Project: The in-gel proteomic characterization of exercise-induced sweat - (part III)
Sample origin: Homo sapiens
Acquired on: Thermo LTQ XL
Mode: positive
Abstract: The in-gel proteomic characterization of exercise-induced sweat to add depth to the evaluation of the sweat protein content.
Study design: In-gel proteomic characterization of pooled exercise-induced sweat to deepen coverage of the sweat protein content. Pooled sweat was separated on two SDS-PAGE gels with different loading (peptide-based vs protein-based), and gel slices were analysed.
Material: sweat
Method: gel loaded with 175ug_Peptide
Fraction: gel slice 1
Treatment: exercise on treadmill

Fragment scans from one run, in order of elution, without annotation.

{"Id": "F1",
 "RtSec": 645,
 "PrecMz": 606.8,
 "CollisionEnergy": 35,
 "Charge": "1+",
 "mass_to_charge": [389.4, 403.4, 464.9, 468.8, 470.1, 471.0, 475.2, 478.8, 491.8, 492.7, 510.0, 512.3, 521.2, 559.8, 562.5, 563.6, 568.2, 570.1, 587.9, 588.8, 589.7, 607.0],
 "ab": [78, 65, 55, 72, 146, 252, 57, 59, 102, 76, 61, 83, 73, 90, 161, 76, 72, 62, 519, 999, 150, 170]}

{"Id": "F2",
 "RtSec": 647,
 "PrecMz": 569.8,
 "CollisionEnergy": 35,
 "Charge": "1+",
 "mass_to_charge": [397.0, 407.4, 433.0, 433.9, 437.1, 455.0, 455.8, 463.0, 474.5, 475.9, 525.0, 526.1, 539.1, 542.1, 550.4, 551.2, 552.0, 552.9, 569.9],
 "ab": [49, 43, 73, 75, 43, 235, 74, 51, 90, 153, 60, 55, 54, 45, 147, 525, 999, 97, 83]}

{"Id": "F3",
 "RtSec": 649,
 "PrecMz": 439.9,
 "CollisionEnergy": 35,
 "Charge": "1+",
 "mass_to_charge": [158.7, 303.0, 326.0, 345.9, 421.0, 421.9, 422.8, 439.7],
 "ab": [65, 51, 48, 50, 261, 999, 49, 161]}

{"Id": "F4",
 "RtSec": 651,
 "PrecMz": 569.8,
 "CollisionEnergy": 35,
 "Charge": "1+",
 "mass_to_charge": [367.2, 432.9, 433.9, 449.2, 455.0, 456.1, 472.8, 492.6, 506.9, 523.7, 524.9, 525.7, 527.8, 533.5, 535.2, 536.4, 541.7, 550.3, 551.1, 551.8, 552.7, 569.5],
 "ab": [62, 119, 61, 72, 163, 287, 51, 79, 69, 78, 80, 93, 58, 65, 73, 88, 58, 121, 332, 999, 170, 398]}

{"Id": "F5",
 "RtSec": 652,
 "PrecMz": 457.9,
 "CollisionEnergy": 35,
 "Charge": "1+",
 "mass_to_charge": [159.1, 283.4, 298.1, 325.0, 330.0, 342.1, 344.0, 363.2, 364.0, 385.0, 388.9, 413.1, 414.1, 415.3, 423.0, 428.5, 429.2, 430.0, 439.3, 440.2, 441.1, 457.6],
 "ab": [537, 78, 166, 100, 89, 88, 382, 304, 299, 229, 146, 89, 307, 98, 82, 95, 75, 86, 999, 825, 256, 183]}

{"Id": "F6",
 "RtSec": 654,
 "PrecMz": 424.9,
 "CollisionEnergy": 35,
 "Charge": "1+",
 "mass_to_charge": [158.9, 310.0, 310.8, 330.2, 331.0, 389.0, 406.1, 406.9, 408.1, 424.8],
 "ab": [999, 58, 124, 51, 141, 54, 296, 588, 66, 77]}

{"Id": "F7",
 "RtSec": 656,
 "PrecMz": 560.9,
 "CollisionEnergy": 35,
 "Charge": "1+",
 "mass_to_charge": [211.2, 407.3, 424.0, 425.0, 426.9, 443.3, 446.0, 447.0, 466.0, 466.8, 484.6, 487.8, 489.0, 515.9, 517.1, 518.1, 519.7, 541.3, 541.9, 542.8, 543.5, 560.8],
 "ab": [71, 57, 118, 121, 64, 57, 85, 356, 205, 250, 67, 70, 103, 222, 205, 93, 99, 251, 412, 999, 240, 164]}

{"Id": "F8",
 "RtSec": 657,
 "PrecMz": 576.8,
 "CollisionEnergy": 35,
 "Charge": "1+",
 "mass_to_charge": [310.8, 321.1, 440.7, 451.0, 462.1, 463.0, 481.9, 483.0, 488.2, 505.3, 514.1, 531.2, 532.0, 533.3, 535.5, 541.0, 547.9, 549.2, 557.8, 558.7, 559.7, 576.9],
 "ab": [129, 88, 203, 68, 235, 281, 121, 178, 69, 84, 161, 69, 109, 128, 106, 89, 139, 118, 321, 999, 131, 171]}

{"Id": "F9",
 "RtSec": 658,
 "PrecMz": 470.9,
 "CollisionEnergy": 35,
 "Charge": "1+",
 "mass_to_charge": [264.8, 303.0, 335.1, 356.2, 356.9, 372.0, 376.9, 394.2, 410.8, 425.1, 426.1, 426.9, 427.7, 435.0, 441.9, 443.8, 451.3, 452.2, 453.0, 470.7],
 "ab": [64, 45, 131, 53, 341, 55, 150, 67, 47, 100, 77, 109, 43, 41, 48, 65, 82, 247, 999, 145]}

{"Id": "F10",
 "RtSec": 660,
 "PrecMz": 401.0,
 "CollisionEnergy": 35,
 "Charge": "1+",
 "mass_to_charge": [287.0, 382.4, 383.0, 384.1, 385.1, 386.0, 400.7],
 "ab": [53, 104, 273, 91, 999, 230, 44]}

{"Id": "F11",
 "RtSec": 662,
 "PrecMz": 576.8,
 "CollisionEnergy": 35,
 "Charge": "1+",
 "mass_to_charge": [302.4, 306.7, 310.9, 322.2, 330.9, 440.6, 461.9, 463.0, 476.9, 482.1, 482.8, 515.5, 519.1, 531.3, 532.6, 533.3, 540.4, 557.6, 558.4, 559.0, 560.1, 576.9],
 "ab": [111, 101, 462, 106, 112, 170, 154, 503, 164, 264, 337, 141, 126, 117, 123, 97, 130, 308, 999, 869, 410, 138]}

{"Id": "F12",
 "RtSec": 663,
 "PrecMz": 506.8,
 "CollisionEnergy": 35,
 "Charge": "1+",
 "mass_to_charge": [295.1, 340.2, 369.9, 370.9, 392.2, 393.1, 409.3, 411.1, 412.1, 413.0, 418.8, 430.6, 444.1, 446.1, 461.4, 464.3, 471.2, 475.2, 488.0, 488.9, 489.9, 506.7],
 "ab": [83, 91, 111, 280, 59, 137, 69, 75, 72, 113, 108, 67, 129, 74, 96, 120, 93, 62, 403, 999, 489, 216]}

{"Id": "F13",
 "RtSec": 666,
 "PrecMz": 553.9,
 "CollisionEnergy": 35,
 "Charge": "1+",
 "mass_to_charge": [159.0, 416.8, 418.0, 423.3, 438.6, 439.9, 457.9, 458.9, 459.9, 466.0, 467.6, 482.1, 489.2, 489.9, 507.3, 508.0, 521.7, 523.1, 535.0, 535.9, 536.9, 553.8],
 "ab": [263, 115, 156, 102, 165, 256, 77, 183, 141, 98, 82, 91, 77, 103, 142, 106, 87, 81, 427, 999, 85, 122]}

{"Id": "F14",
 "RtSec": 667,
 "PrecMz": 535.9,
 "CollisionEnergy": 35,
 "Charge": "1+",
 "mass_to_charge": [399.0, 421.8, 438.7, 439.8, 441.0, 441.8, 491.0, 516.8, 517.9, 519.0, 520.1, 521.3],
 "ab": [63, 999, 41, 235, 49, 59, 49, 263, 315, 207, 120, 49]}

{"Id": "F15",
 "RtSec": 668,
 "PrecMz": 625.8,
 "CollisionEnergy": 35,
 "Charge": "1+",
 "mass_to_charge": [353.2, 489.0, 489.9, 492.8, 510.9, 511.9, 524.3, 530.9, 531.7, 535.0, 540.2, 552.9, 572.1, 580.0, 584.8, 589.6, 595.2, 603.2, 606.9, 607.9, 608.8, 625.5],
 "ab": [68, 208, 115, 70, 418, 274, 79, 176, 278, 77, 70, 124, 70, 194, 152, 155, 80, 73, 943, 999, 258, 71]}

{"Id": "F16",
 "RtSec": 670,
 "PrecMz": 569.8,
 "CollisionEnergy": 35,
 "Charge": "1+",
 "mass_to_charge": [358.5, 380.8, 438.5, 454.2, 454.9, 455.9, 464.3, 475.7, 481.3, 496.3, 501.9, 507.1, 512.2, 523.7, 524.5, 525.2, 526.0, 533.7, 551.0, 551.8, 552.6, 569.8],
 "ab": [41, 43, 53, 75, 82, 133, 66, 167, 64, 44, 53, 69, 73, 43, 51, 111, 142, 58, 574, 999, 61, 233]}

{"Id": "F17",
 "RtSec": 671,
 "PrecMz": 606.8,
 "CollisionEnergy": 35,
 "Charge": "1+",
 "mass_to_charge": [362.1, 449.9, 469.8, 471.0, 483.2, 484.2, 486.9, 492.2, 493.0, 512.1, 512.8, 518.6, 544.3, 561.2, 561.9, 570.8, 577.5, 587.9, 588.8, 589.6, 605.1, 607.0],
 "ab": [62, 48, 93, 117, 53, 81, 48, 264, 199, 181, 211, 63, 63, 179, 92, 72, 121, 875, 999, 130, 53, 108]}

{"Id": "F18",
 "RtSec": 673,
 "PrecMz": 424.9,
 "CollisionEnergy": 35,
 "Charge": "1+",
 "mass_to_charge": [158.9, 330.1, 331.0, 352.2, 380.1, 381.0, 383.1, 397.0, 405.3, 406.2, 407.0, 408.0, 409.1, 424.8],
 "ab": [999, 52, 195, 42, 92, 81, 58, 85, 45, 282, 464, 63, 59, 112]}

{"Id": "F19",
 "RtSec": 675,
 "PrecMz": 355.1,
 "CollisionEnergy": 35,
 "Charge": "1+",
 "mass_to_charge": [267.0, 285.1, 336.9],
 "ab": [999, 86, 148]}

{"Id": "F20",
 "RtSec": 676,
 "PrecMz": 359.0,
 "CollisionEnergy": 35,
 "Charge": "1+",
 "mass_to_charge": [265.0, 269.0, 270.1, 271.0, 331.2, 340.9, 342.6, 358.9],
 "ab": [98, 45, 75, 109, 54, 999, 62, 93]}

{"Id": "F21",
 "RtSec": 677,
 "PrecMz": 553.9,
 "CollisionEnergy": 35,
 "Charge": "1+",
 "mass_to_charge": [158.9, 353.0, 380.3, 417.2, 418.0, 439.0, 439.9, 458.9, 460.1, 466.1, 467.4, 481.6, 491.9, 507.2, 508.3, 525.8, 533.9, 535.1, 535.9, 537.0, 537.8, 554.1],
 "ab": [270, 119, 94, 176, 169, 258, 206, 148, 114, 111, 146, 139, 94, 98, 122, 107, 109, 999, 979, 226, 104, 149]}

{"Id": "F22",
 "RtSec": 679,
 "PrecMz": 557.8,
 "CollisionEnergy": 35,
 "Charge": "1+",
 "mass_to_charge": [421.8, 427.0, 439.8, 443.0, 443.9, 451.8, 462.0, 463.0, 463.9, 468.9, 485.1, 486.0, 487.3, 504.5, 511.1, 513.2, 538.2, 539.2, 539.9, 540.9, 557.8],
 "ab": [999, 44, 228, 248, 397, 41, 40, 192, 149, 60, 40, 91, 41, 47, 51, 58, 65, 546, 708, 57, 162]}

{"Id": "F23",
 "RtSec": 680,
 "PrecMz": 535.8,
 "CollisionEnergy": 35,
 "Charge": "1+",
 "mass_to_charge": [399.0, 420.8, 422.0, 439.6, 440.9, 441.8, 491.7, 517.0, 517.9, 518.9, 520.0, 535.6],
 "ab": [57, 110, 999, 405, 106, 46, 74, 227, 377, 118, 103, 79]}

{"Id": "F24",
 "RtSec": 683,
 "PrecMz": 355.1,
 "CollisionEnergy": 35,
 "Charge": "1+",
 "mass_to_charge": [267.0, 285.0, 336.8],
 "ab": [999, 105, 126]}

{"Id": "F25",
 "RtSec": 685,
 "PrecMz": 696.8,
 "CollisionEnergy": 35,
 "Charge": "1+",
 "mass_to_charge": [560.8, 582.1, 582.9, 678.0, 678.8, 679.6],
 "ab": [999, 86, 94, 65, 145, 71]}

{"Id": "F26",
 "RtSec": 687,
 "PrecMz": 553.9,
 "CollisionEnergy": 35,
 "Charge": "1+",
 "mass_to_charge": [159.1, 417.1, 418.0, 438.9, 440.0, 459.2, 459.8, 463.9, 477.7, 481.9, 491.9, 508.0, 509.2, 523.9, 525.0, 526.1, 534.0, 534.9, 535.8, 537.1],
 "ab": [171, 124, 62, 163, 175, 129, 125, 46, 43, 57, 55, 55, 55, 45, 65, 52, 86, 298, 999, 80]}

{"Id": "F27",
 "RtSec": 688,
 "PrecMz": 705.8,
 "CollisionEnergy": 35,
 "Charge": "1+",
 "mass_to_charge": [442.8, 527.1, 557.2, 569.4, 570.1, 571.0, 592.1, 592.8, 610.1, 612.1, 612.8, 622.1, 635.4, 642.8, 661.0, 662.9, 676.3, 678.7, 687.8, 688.6, 689.3, 698.0],
 "ab": [80, 122, 73, 136, 319, 154, 394, 605, 109, 154, 289, 88, 263, 75, 156, 157, 66, 74, 179, 999, 153, 72]}

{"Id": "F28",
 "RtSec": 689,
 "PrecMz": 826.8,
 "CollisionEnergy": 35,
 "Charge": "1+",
 "mass_to_charge": [654.8, 689.0, 690.1, 690.9, 697.2, 698.3, 707.9, 711.8, 712.8, 729.5, 730.5, 732.7, 740.8, 763.6, 780.9, 782.3, 783.0, 790.0, 808.1, 809.0, 810.0, 818.0],
 "ab": [46, 52, 510, 999, 86, 58, 133, 157, 255, 61, 52, 161, 65, 56, 184, 57, 47, 65, 406, 283, 113, 52]}

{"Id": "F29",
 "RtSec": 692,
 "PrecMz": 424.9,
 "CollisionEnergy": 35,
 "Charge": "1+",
 "mass_to_charge": [159.0, 310.9, 331.0, 339.3, 379.0, 381.0, 405.0, 405.9, 406.8, 407.7, 425.0],
 "ab": [999, 66, 133, 46, 125, 76, 46, 118, 364, 78, 58]}

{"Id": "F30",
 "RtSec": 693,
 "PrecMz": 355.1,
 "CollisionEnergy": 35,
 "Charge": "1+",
 "mass_to_charge": [267.1, 284.8, 337.0],
 "ab": [999, 112, 130]}

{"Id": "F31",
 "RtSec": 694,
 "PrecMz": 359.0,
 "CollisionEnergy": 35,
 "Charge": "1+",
 "mass_to_charge": [223.0, 264.9, 269.1, 269.9, 340.9, 341.9, 343.0, 358.9],
 "ab": [40, 85, 93, 69, 999, 65, 53, 127]}

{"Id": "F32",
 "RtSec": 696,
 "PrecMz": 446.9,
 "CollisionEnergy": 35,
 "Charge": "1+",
 "mass_to_charge": [159.1, 176.9, 214.2, 280.9, 286.2, 313.0, 319.0, 331.1, 335.0, 355.0, 358.7, 371.8, 377.0, 386.1, 388.0, 406.7, 421.0, 429.1, 430.1, 430.8, 431.7],
 "ab": [101, 57, 41, 66, 45, 126, 42, 45, 198, 177, 43, 49, 61, 55, 95, 73, 141, 84, 282, 999, 117]}

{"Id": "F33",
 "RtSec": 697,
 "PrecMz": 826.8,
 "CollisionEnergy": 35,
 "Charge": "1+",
 "mass_to_charge": [545.0, 553.7, 681.1, 689.6, 690.8, 694.7, 711.7, 712.7, 729.7, 731.9, 732.7, 754.8, 766.6, 782.7, 790.9, 808.1, 808.9, 809.7, 815.8],
 "ab": [50, 41, 49, 361, 999, 67, 203, 237, 83, 56, 296, 49, 42, 89, 75, 135, 252, 50, 43]}

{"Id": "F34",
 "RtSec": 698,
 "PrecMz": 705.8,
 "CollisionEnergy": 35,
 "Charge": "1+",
 "mass_to_charge": [423.7, 506.3, 546.0, 547.8, 569.1, 569.9, 573.9, 590.9, 591.9, 610.8, 611.8, 620.2, 633.2, 643.2, 659.3, 660.0, 661.0, 661.7, 669.4, 687.0, 687.9, 689.1],
 "ab": [93, 75, 72, 104, 121, 267, 106, 277, 448, 259, 233, 95, 86, 73, 72, 126, 227, 169, 101, 729, 999, 89]}

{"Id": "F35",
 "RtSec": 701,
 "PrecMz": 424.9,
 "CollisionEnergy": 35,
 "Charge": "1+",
 "mass_to_charge": [158.9, 330.9, 406.2, 406.9],
 "ab": [999, 188, 164, 301]}

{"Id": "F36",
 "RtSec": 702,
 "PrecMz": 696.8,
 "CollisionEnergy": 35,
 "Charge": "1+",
 "mass_to_charge": [560.3, 561.0, 582.9, 602.9, 677.8, 678.8, 696.7],
 "ab": [206, 999, 155, 75, 46, 184, 55]}

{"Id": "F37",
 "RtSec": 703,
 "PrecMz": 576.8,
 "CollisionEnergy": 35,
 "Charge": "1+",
 "mass_to_charge": [310.9, 393.2, 440.6, 441.2, 460.9, 462.2, 462.9, 480.9, 482.3, 483.0, 489.4, 496.1, 514.7, 517.0, 532.0, 532.7, 539.9, 541.4, 557.9, 558.8, 559.7, 576.8],
 "ab": [364, 52, 403, 123, 44, 105, 158, 41, 144, 296, 61, 42, 42, 45, 69, 77, 55, 66, 338, 999, 169, 159]}

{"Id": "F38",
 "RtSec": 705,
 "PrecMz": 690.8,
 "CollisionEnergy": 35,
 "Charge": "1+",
 "mass_to_charge": [417.8, 462.7, 553.9, 554.8, 572.6, 576.1, 576.9, 593.9, 596.7, 597.4, 602.3, 602.9, 605.6, 614.0, 614.7, 631.4, 654.6, 671.0, 672.0, 672.8, 673.8, 690.6],
 "ab": [106, 95, 142, 325, 181, 319, 347, 120, 999, 104, 85, 105, 104, 141, 128, 126, 101, 107, 518, 843, 91, 173]}

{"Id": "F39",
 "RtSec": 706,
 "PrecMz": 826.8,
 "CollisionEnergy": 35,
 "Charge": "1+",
 "mass_to_charge": [561.2, 689.8, 690.8, 707.7, 712.0, 712.7, 732.8, 790.0, 807.5, 808.2, 808.8],
 "ab": [51, 227, 999, 81, 171, 147, 158, 40, 88, 50, 293]}

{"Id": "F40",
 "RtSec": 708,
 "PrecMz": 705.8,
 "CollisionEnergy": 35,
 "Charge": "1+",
 "mass_to_charge": [423.9, 434.0, 568.9, 569.9, 590.9, 591.9, 610.7, 611.7, 612.4, 619.9, 620.8, 629.8, 634.1, 643.0, 659.9, 661.6, 669.2, 671.0, 686.7, 687.6, 688.6, 705.5],
 "ab": [73, 81, 237, 598, 402, 503, 277, 394, 65, 73, 128, 78, 131, 138, 85, 176, 113, 89, 359, 999, 146, 111]}

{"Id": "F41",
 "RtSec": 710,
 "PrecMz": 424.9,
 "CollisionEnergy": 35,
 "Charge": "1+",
 "mass_to_charge": [159.0, 331.0, 381.1, 406.1, 406.9],
 "ab": [999, 140, 42, 94, 243]}

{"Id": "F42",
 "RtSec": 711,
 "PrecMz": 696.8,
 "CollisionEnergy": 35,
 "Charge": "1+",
 "mass_to_charge": [560.2, 561.0, 582.9, 602.9, 678.8],
 "ab": [168, 999, 138, 108, 123]}

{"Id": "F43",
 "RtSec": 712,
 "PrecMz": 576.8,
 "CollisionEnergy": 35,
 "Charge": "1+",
 "mass_to_charge": [311.0, 440.1, 441.1, 461.9, 463.0, 480.7, 482.1, 483.0, 499.3, 500.8, 520.0, 521.0, 530.4, 533.1, 540.9, 546.1, 556.8, 558.0, 558.8, 559.8, 575.3, 576.6],
 "ab": [261, 164, 235, 141, 317, 118, 187, 623, 52, 57, 81, 92, 83, 111, 166, 70, 84, 431, 999, 281, 106, 188]}

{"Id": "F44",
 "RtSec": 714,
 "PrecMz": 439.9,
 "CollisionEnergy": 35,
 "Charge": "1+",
 "mass_to_charge": [159.0, 304.0, 304.9, 325.6, 327.1, 339.3, 343.5, 346.0, 347.0, 354.8, 361.0, 364.8, 367.8, 396.0, 397.2, 399.8, 412.9, 420.2, 421.8, 422.8, 423.8, 440.0],
 "ab": [634, 72, 85, 83, 85, 70, 59, 113, 333, 64, 72, 69, 52, 88, 133, 87, 50, 70, 999, 991, 154, 64]}

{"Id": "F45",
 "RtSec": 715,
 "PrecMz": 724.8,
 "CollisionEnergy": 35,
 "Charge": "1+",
 "mass_to_charge": [430.9, 453.0, 474.9, 588.1, 588.9, 592.0, 610.0, 610.9, 628.8, 630.0, 630.8, 639.9, 648.7, 651.0, 652.5, 660.8, 681.0, 702.6, 706.1, 706.9, 708.0, 724.6],
 "ab": [99, 184, 79, 214, 999, 70, 271, 782, 226, 120, 281, 107, 109, 69, 72, 83, 79, 71, 458, 727, 190, 171]}

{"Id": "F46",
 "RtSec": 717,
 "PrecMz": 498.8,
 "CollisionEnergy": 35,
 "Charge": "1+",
 "mass_to_charge": [159.0, 362.3, 363.1, 383.8, 384.8, 404.0, 404.9, 423.0, 436.1, 450.2, 452.6, 454.3, 455.0, 455.9, 456.5, 461.9, 462.8, 479.3, 479.9, 480.9, 482.0, 498.8],
 "ab": [256, 205, 203, 87, 341, 152, 412, 85, 74, 56, 87, 74, 92, 73, 62, 60, 114, 104, 616, 999, 200, 131]}

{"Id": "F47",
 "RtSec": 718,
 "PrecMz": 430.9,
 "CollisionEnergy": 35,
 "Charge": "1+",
 "mass_to_charge": [158.8, 294.4, 295.1, 316.8, 336.9, 342.1, 411.9, 412.8],
 "ab": [999, 43, 166, 68, 338, 52, 42, 170]}

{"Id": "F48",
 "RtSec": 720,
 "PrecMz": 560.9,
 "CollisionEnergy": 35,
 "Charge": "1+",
 "mass_to_charge": [158.9, 396.4, 423.9, 425.0, 427.9, 445.6, 446.8, 450.1, 462.5, 466.0, 466.9, 484.8, 513.7, 515.9, 516.9, 525.1, 532.5, 542.0, 542.8, 543.7, 558.8, 560.8],
 "ab": [148, 42, 154, 456, 53, 74, 183, 66, 56, 112, 809, 87, 51, 62, 109, 106, 51, 468, 999, 86, 58, 165]}

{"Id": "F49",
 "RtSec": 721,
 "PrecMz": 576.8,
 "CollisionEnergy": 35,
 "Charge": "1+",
 "mass_to_charge": [311.0, 440.0, 441.0, 461.7, 462.8, 482.2, 482.8, 493.4, 500.0, 506.5, 526.9, 531.2, 532.7, 540.7, 546.3, 556.9, 558.0, 558.9, 559.8, 577.0],
 "ab": [89, 71, 214, 107, 367, 122, 451, 42, 54, 53, 55, 66, 100, 58, 59, 52, 213, 999, 65, 102]}

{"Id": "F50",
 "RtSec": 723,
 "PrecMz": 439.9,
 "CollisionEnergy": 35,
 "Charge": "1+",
 "mass_to_charge": [159.0, 303.9, 304.9, 325.9, 326.9, 345.9, 346.9, 348.3, 355.2, 366.8, 396.3, 397.3, 405.0, 421.1, 421.9, 422.9, 423.7, 439.8],
 "ab": [724, 90, 138, 174, 60, 160, 346, 47, 56, 49, 51, 52, 43, 86, 999, 829, 97, 153]}

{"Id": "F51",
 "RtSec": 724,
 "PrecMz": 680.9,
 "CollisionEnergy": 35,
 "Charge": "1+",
 "mass_to_charge": [543.1, 544.1, 544.9, 549.2, 564.3, 565.8, 566.9, 586.9, 595.4, 604.4, 628.8, 634.9, 636.8, 643.6, 644.9, 660.6, 661.4, 662.3, 663.0, 680.8],
 "ab": [47, 77, 482, 53, 43, 103, 412, 924, 40, 53, 42, 49, 99, 42, 102, 49, 54, 196, 999, 43]}

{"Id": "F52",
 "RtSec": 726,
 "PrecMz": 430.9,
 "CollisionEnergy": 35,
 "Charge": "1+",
 "mass_to_charge": [159.0, 295.0, 336.9, 342.0, 343.1, 412.0, 412.9, 430.9],
 "ab": [999, 196, 291, 59, 49, 63, 146, 47]}

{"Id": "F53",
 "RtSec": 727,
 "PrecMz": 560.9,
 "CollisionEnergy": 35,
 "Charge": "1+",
 "mass_to_charge": [159.0, 423.8, 424.9, 441.9, 446.0, 446.9, 466.4, 467.0, 484.3, 514.2, 515.1, 517.0, 519.5, 524.6, 532.9, 541.9, 542.8, 543.8, 560.9],
 "ab": [168, 167, 581, 53, 77, 99, 230, 707, 86, 62, 48, 54, 69, 128, 48, 318, 999, 164, 157]}

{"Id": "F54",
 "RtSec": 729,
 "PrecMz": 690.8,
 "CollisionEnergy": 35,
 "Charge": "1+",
 "mass_to_charge": [521.3, 554.3, 555.0, 572.5, 576.1, 576.9, 594.5, 595.8, 596.9, 614.4, 643.8, 644.8, 671.9, 672.8, 673.8, 678.9, 690.8],
 "ab": [46, 132, 249, 64, 129, 199, 41, 108, 999, 141, 40, 61, 196, 530, 44, 68, 55]}

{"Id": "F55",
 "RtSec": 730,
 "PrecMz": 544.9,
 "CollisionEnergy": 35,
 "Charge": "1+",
 "mass_to_charge": [158.9, 407.9, 409.0, 429.9, 430.8, 450.1, 450.8, 509.1, 526.7, 544.8],
 "ab": [83, 55, 72, 43, 162, 77, 227, 54, 999, 96]}

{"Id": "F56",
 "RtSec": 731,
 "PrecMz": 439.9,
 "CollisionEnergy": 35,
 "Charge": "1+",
 "mass_to_charge": [159.0, 304.0, 305.0, 325.8, 326.9, 345.9, 346.9, 354.9, 379.6, 404.9, 420.8, 421.9, 422.9, 423.8, 439.7],
 "ab": [445, 67, 100, 99, 90, 73, 239, 48, 40, 51, 168, 848, 999, 99, 153]}

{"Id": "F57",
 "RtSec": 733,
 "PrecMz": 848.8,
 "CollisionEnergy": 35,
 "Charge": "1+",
 "mass_to_charge": [430.9, 560.9, 567.1, 576.1, 576.9, 711.8, 712.8, 730.6, 734.0, 734.8, 752.2, 752.9, 754.1, 754.9, 762.4, 801.7, 804.1, 811.8, 829.1, 829.9, 830.8, 848.8],
 "ab": [269, 90, 66, 140, 381, 593, 841, 61, 999, 755, 165, 75, 326, 390, 86, 100, 67, 56, 166, 539, 786, 107]}

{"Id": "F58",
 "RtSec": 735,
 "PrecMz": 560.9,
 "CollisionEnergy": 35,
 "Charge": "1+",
 "mass_to_charge": [158.9, 424.0, 424.9, 446.0, 446.9, 465.0, 466.1, 466.9, 485.2, 525.0, 540.9, 541.9, 542.9, 544.0],
 "ab": [143, 99, 420, 107, 129, 69, 252, 718, 65, 58, 75, 233, 999, 90]}

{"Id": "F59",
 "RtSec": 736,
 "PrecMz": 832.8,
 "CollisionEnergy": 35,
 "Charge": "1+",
 "mass_to_charge": [424.8, 430.8, 560.9, 696.7, 718.8, 738.6, 814.3, 814.9],
 "ab": [53, 47, 160, 999, 150, 205, 149, 87]}

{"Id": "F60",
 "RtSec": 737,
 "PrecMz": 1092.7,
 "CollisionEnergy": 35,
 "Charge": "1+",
 "mass_to_charge": [690.6, 826.9, 842.8, 862.7, 913.4, 955.8, 956.8, 974.4, 977.7, 978.6, 996.5, 998.6, 1007.6, 1046.7, 1074.1, 1074.8],
 "ab": [84, 48, 63, 63, 46, 347, 999, 74, 266, 263, 42, 216, 46, 47, 190, 80]}
